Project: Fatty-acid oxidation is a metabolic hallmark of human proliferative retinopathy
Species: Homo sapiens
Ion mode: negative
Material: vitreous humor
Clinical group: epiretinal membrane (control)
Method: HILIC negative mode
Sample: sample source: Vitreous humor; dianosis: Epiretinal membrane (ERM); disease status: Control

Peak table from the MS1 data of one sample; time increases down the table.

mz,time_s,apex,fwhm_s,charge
217.102,281,1.4e5,2,-
175.050,281,3.8e5,34,-
209.073,281,2.6e5,13,-
123.012,281,2.6e5,14,-
141.012,282,1.4e6,6,-
291.102,282,2.5e5,25,-
382.202,282,2.0e5,5,-
580.387,282,1.7e5,5,-
85.027,282,1.8e5,8,-
306.149,282,2.5e5,15,-
233.046,282,1.8e5,11,-
409.278,282,1.6e5,2,-
424.260,283,1.9e5,7,-
175.054,283,1.7e5,14,-
201.026,283,1.0e6,37,-
249.977,283,1.7e5,5,-
582.374,283,1.4e5,5,-
235.064,283,2.2e5,18,-
207.059,283,1.7e5,2,-
418.249,283,1.7e5,4,-
519.333,283,1.9e5,8,-
511.274,284,1.4e5,4,-
76.970,284,7.1e5,7,-
211.010,285,2.9e5,18,-
115.004,285,6.5e5,1,-
116.027,285,2.2e5,18,-
207.060,285,1.6e5,4,-
175.037,285,4.3e5,3,-
108.996,286,1.3e6,5,-
209.066,286,9.3e5,71,-
416.270,286,4.7e5,26,-
476.291,286,1.8e5,5,-
119.035,286,1.5e5,7,-
487.284,286,1.5e5,2,-
271.031,286,1.3e5,1,-
155.002,286,1.3e6,32,-
76.970,286,1.1e6,2,-
514.303,286,4.7e5,4,1
129.019,286,4.1e5,1,-
129.056,286,3.9e5,7,-
488.287,286,2.0e5,7,-
383.120,286,1.5e5,2,-
369.105,286,1.5e5,1,-
141.002,286,1.3e5,3,-
247.041,286,8.2e5,4,-
232.979,286,5.2e5,6,-
115.040,286,3.9e5,85,-
122.022,286,3.3e5,7,-
249.038,286,2.9e5,4,-
283.264,286,2.8e5,43,-
365.110,286,2.2e5,2,-
330.999,286,1.5e5,3,-
191.020,286,4.3e5,3,-
101.024,286,4.1e5,6,-
129.019,287,4.9e5,5,-
155.947,287,3.3e5,6,-
71.014,287,2.8e5,2,-
100.969,287,2.6e5,1,-
165.041,287,1.6e5,3,-
135.030,287,9.5e5,4,-
292.946,287,1.3e5,3,-
130.944,287,1.3e5,3,-
108.996,287,1.3e6,2,-
255.016,287,8.3e5,3,-
232.925,287,8.3e5,4,-
204.971,287,2.8e5,3,-
246.940,287,2.8e5,5,-
234.921,287,2.0e5,2,-
208.935,287,1.5e5,2,-
540.318,287,1.5e5,2,-
141.020,287,1.6e6,2,-
181.010,287,1.6e6,9,-
156.997,287,1.2e6,3,-
156.013,287,1.2e6,43,-
78.966,287,7.0e5,3,-
287.043,287,6.9e5,4,-
110.992,287,6.1e5,3,-
190.965,287,5.7e5,2,-
156.943,287,5.0e5,3,-
178.945,287,5.0e5,2,-
99.971,287,4.6e5,2,-
105.019,287,3.6e5,4,-
100.969,287,3.1e5,1,-
328.985,287,2.2e5,4,-
85.029,287,1.6e5,3,-
175.953,288,7.1e5,3,1
246.981,288,5.6e5,4,-
97.976,288,4.0e5,3,1
198.990,288,3.1e5,3,-
189.969,288,2.9e5,3,-
274.060,288,2.5e5,5,-
286.974,288,1.7e5,3,-
163.025,288,1.7e5,3,-
261.057,288,1.4e5,5,-
113.022,288,1.8e6,16,1
158.993,288,2.6e5,2,-
95.980,288,2.1e5,7,-
100.934,288,4.0e5,78,-
142.999,288,3.6e5,3,-
174.041,288,2.5e5,5,-
227.076,288,2.1e5,5,-
410.988,288,1.6e5,6,-
286.046,288,1.5e5,2,-
195.050,288,1.6e6,5,1
301.096,288,2.7e5,2,-
108.996,289,1.4e6,7,-
157.123,289,4.8e5,298,-
369.086,289,1.9e5,3,-
313.042,289,1.5e5,5,-
71.014,289,4.4e5,3,-
365.110,289,2.1e5,4,-
202.987,289,1.6e5,2,-
427.019,289,2.2e5,5,-
141.003,289,1.6e5,3,-
273.082,290,1.6e5,2,-
178.043,290,1.8e5,3,-
291.102,291,3.1e5,29,-
209.073,291,2.7e5,30,-
263.107,291,2.7e5,20,-
499.329,291,1.9e5,3,-
510.295,291,1.4e5,3,-
494.302,291,8.9e5,27,-
257.046,291,6.9e5,18,-
220.065,291,4.4e5,35,-
175.037,291,3.9e5,5,-
267.091,291,3.3e5,5,-
481.318,291,3.0e5,7,1
272.089,291,2.8e5,11,-
157.033,291,2.8e5,28,-
581.371,291,2.6e5,8,-
480.286,291,2.4e5,8,-
450.294,291,2.2e5,5,-
383.234,291,2.1e5,6,-
432.265,291,2.0e5,8,-
214.079,291,1.7e5,2,-
116.027,291,1.6e5,3,-
478.271,291,1.5e5,4,-
76.970,291,7.8e5,1,-
132.012,291,1.7e5,3,-
418.250,291,1.6e5,3,-
477.323,291,1.4e5,3,-
475.307,291,2.6e5,8,1
334.144,291,2.6e5,8,-
233.046,291,1.9e5,8,-
643.365,291,1.4e5,4,-
201.989,291,1.3e5,3,-
431.281,292,1.4e5,5,-
200.989,292,1.0e6,26,-
537.344,292,7.2e5,21,1
497.313,292,6.7e5,11,1
192.070,292,6.4e5,22,-
467.302,292,4.7e5,15,1
291.008,292,3.7e5,10,-
117.001,292,3.5e5,13,-
523.328,292,2.8e5,6,-
494.320,292,2.4e5,16,-
141.026,292,2.3e5,8,-
83.036,292,1.9e5,4,-
450.323,292,1.8e5,5,-
471.297,292,1.8e5,6,-
171.028,292,1.6e5,3,-
373.011,292,1.5e5,5,-
239.096,292,1.4e5,2,-
468.286,292,8.5e5,22,-
129.019,292,4.0e5,2,-
406.250,292,3.1e5,6,1
492.286,292,3.0e5,8,-
495.304,292,2.5e5,7,-
469.029,292,2.4e5,6,-
691.388,292,2.1e5,15,-
283.029,292,1.7e5,2,-
693.385,292,1.4e5,1,-
257.070,292,1.3e6,14,-
253.075,292,6.9e5,30,-
416.270,292,4.5e5,66,-
435.276,292,3.9e5,7,1
142.999,292,3.0e5,1,-
420.265,292,2.4e5,3,-
278.154,292,2.4e5,3,-
617.350,292,2.3e5,6,-
391.239,292,2.2e5,4,-
207.080,292,1.8e5,3,-
141.003,292,1.8e5,2,-
306.149,292,1.8e5,7,-
580.387,292,1.7e5,2,-
541.338,292,1.6e5,6,-
448.260,292,1.6e5,5,-
527.323,292,1.6e5,5,-
289.073,292,1.5e5,3,-
171.139,292,1.5e5,1,-
249.976,292,1.5e5,3,-
489.323,292,1.5e5,3,-
493.318,293,8.9e5,17,-
390.255,293,7.2e5,26,-
525.343,293,6.5e5,14,-
463.307,293,4.6e5,11,1
174.059,293,4.1e5,20,-
476.339,293,3.2e5,18,-
635.360,293,2.7e5,9,-
235.112,293,2.3e5,9,-
